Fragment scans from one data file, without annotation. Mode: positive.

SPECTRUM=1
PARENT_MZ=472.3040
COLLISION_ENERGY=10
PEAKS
(472.3036 999)
$$$$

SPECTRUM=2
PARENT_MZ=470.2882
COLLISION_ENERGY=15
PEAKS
(470.2880 999)
$$$$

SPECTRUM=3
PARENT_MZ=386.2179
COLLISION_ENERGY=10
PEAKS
(386.2177 999);(386.2806 30)
$$$$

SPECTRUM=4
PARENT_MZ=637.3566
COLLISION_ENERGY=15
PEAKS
(461.3240 910);(637.3560 999)
$$$$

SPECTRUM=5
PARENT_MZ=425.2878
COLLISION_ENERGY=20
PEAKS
(425.2877 999)
$$$$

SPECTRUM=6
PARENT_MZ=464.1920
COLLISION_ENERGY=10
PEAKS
(464.1916 999)
$$$$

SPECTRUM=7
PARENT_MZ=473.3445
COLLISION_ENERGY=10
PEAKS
(473.3440 999)
$$$$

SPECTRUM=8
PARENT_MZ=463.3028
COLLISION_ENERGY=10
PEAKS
(463.3030 999)
$$$$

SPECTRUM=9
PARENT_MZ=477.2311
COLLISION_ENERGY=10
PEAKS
(477.1475 6);(477.2308 999)
$$$$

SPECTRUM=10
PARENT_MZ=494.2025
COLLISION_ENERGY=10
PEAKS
(476.1915 29);(494.2022 999)
$$$$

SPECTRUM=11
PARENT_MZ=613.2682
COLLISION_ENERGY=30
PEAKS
(437.2356 999)
$$$$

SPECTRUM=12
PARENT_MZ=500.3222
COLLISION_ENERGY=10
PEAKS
(500.3221 999)
$$$$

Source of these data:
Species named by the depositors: Homo sapiens
Study: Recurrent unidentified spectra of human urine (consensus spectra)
